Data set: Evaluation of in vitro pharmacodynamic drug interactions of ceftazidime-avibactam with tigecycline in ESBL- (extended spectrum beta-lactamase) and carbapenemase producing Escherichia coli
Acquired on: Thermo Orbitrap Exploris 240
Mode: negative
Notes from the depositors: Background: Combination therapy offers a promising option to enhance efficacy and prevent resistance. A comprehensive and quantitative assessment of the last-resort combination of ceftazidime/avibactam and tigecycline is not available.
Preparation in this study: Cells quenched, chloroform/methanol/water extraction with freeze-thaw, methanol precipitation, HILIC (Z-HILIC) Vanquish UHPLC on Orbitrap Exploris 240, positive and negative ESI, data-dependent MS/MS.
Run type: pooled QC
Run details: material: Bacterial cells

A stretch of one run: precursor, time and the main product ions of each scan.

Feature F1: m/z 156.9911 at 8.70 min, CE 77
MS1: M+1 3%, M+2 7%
59.014(1000)

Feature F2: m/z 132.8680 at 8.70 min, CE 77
132.868(1000)
57.993(20)
103.939(18)

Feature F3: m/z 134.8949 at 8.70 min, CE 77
134.895(1000)
99.926(131)
102.849(35)

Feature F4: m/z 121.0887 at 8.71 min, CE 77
121.089(1000)
50.911(108)
46.327(97)

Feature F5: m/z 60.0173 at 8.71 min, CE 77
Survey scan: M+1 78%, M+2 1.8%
60.017(1000)

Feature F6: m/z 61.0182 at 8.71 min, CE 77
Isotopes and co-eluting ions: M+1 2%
61.018(1000)
49.060(6)

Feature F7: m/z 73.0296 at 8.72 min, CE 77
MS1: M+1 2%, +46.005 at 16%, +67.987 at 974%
73.030(1000)
42.654(74)

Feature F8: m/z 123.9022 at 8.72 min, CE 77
123.902(1000)
58.973(65)
62.935(55)

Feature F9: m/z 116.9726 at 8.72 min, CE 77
73.030(1000)
99.926(443)
59.014(151)

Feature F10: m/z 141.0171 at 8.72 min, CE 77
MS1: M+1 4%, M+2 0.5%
59.014(1000)

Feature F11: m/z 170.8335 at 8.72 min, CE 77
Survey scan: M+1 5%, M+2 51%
170.833(1000)
55.377(69)
68.393(61)
91.125(57)

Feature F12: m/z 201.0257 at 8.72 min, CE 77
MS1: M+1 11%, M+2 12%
59.014(1000)
201.026(56)
157.036(46)

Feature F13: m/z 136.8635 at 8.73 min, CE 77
136.863(1000)
99.926(63)

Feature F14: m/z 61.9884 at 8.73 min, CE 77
61.988(1000)
45.994(68)

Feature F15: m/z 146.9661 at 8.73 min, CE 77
61.988(1000)
45.994(39)

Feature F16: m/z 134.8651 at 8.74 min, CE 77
134.866(1000)
99.926(143)
109.151(26)

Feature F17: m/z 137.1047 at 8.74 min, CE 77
137.105(1000)
99.926(160)
49.966(70)
45.916(61)

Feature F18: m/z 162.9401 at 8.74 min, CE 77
61.988(1000)
49.974(157)
146.164(146)
135.932(137)

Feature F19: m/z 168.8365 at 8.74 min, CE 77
168.837(1000)
77.325(71)
94.619(64)
49.175(63)
160.967(57)
94.327(55)
74.826(55)

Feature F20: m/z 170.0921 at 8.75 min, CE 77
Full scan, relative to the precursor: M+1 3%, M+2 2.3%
153.066(1000)
170.093(963)
134.866(385)
155.956(281)

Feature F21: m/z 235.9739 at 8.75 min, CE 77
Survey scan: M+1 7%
59.014(1000)
54.740(121)
170.769(112)

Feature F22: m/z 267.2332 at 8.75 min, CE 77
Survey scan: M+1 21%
267.231(1000)
77.083(270)
80.076(216)
138.841(208)

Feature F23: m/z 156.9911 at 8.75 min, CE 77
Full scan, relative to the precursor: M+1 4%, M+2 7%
59.014(1000)
112.922(21)

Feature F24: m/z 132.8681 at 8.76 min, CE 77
132.868(1000)
101.108(29)
123.831(29)
46.054(28)

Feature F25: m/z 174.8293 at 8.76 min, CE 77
174.829(1000)
59.360(481)
121.436(455)
80.213(454)
52.712(434)

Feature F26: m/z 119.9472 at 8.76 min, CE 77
61.988(1000)
119.947(58)
77.411(52)
45.994(43)
102.384(41)
55.593(39)
61.777(39)
112.576(37)
52.351(36)

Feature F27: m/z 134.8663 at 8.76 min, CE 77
134.866(1000)
107.975(25)

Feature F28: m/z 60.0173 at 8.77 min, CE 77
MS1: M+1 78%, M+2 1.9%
60.017(1000)

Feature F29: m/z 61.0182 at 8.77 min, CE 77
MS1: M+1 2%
61.018(1000)

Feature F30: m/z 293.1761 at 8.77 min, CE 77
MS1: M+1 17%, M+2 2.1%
221.155(1000)
236.106(470)
220.148(429)
64.603(90)
99.535(89)
57.138(86)

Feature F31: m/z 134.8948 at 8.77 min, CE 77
98.114(1000)
71.062(922)

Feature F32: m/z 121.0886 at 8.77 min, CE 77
121.089(1000)
81.788(89)
40.744(78)
41.040(77)

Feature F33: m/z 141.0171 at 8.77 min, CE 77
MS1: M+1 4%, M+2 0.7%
59.014(1000)

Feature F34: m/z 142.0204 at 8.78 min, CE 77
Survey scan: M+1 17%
60.017(1000)
59.014(966)

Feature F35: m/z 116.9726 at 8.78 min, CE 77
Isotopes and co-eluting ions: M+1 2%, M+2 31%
73.030(1000)
59.014(429)
99.926(226)
80.961(89)

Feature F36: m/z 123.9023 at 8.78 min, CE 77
123.902(1000)
81.296(105)

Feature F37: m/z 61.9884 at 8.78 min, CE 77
61.988(1000)
45.994(58)

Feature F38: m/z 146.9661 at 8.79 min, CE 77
61.988(1000)
123.823(42)
59.770(41)
44.966(37)

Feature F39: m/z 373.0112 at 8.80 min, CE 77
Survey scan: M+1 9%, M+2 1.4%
59.014(1000)
127.002(777)
141.017(538)

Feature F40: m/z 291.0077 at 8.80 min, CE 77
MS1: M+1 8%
59.014(1000)
127.002(508)
141.017(226)

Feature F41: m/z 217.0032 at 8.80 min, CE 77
59.014(1000)
174.993(256)
171.179(56)
111.024(51)

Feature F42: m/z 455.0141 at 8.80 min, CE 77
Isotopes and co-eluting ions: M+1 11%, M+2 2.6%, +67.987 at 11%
59.014(1000)
141.017(895)
127.002(850)
209.006(26)

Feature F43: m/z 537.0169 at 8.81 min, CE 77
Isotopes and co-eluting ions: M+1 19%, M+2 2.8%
141.017(1000)
127.001(769)
59.014(682)
209.004(54)
223.021(46)

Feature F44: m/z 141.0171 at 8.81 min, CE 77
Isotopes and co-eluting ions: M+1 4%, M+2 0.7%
59.014(1000)
61.018(958)
60.017(145)

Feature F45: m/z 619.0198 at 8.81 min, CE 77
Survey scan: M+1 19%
141.017(1000)
127.001(611)
209.005(57)
223.020(55)
305.024(21)

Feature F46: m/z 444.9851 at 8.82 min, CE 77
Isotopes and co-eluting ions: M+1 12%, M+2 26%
116.973(1000)
59.014(181)
141.017(167)
198.976(27)
413.415(24)
270.128(23)
156.950(21)

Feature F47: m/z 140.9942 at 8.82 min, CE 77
59.014(1000)

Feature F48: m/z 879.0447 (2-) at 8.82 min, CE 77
305.023(1000)
223.020(772)
387.026(333)
469.030(24)

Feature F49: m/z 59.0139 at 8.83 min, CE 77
59.014(1000)

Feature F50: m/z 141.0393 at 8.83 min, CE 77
59.014(1000)

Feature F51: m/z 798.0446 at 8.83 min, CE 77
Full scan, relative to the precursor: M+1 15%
141.017(1000)
142.020(249)
223.020(110)
305.024(69)
224.024(47)
306.026(42)

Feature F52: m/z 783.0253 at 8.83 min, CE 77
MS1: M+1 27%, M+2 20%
141.017(1000)
127.002(467)
223.021(108)
209.005(73)
305.023(61)
291.007(59)

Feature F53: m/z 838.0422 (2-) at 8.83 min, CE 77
305.022(1000)
387.028(550)
223.021(521)
354.891(207)
683.093(202)
725.231(190)

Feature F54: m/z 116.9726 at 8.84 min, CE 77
59.014(1000)
116.972(205)
73.030(178)
99.927(92)
45.069(67)

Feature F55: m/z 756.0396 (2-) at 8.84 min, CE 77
451.689(1000)
228.461(938)
262.122(915)
330.607(885)

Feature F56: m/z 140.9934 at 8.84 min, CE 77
59.014(1000)

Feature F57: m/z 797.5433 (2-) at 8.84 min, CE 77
223.020(1000)
305.023(982)
387.026(179)
306.026(44)
224.022(36)

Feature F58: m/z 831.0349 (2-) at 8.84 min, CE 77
172.569(1000)
563.435(868)
544.394(852)
1006.804(802)

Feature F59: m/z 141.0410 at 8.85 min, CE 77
59.014(1000)

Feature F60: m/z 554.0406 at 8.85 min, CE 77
141.017(1000)
59.014(813)
142.021(462)
143.021(456)
61.988(355)
144.025(222)
60.017(170)
143.992(150)
537.794(91)
61.018(84)
333.211(73)
327.000(72)

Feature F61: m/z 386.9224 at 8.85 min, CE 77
59.014(1000)
141.017(960)

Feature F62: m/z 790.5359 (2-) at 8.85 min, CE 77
907.753(1000)
726.667(961)
539.507(915)

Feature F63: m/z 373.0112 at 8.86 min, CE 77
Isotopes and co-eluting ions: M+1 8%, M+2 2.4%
127.002(1000)
59.014(914)
141.017(717)
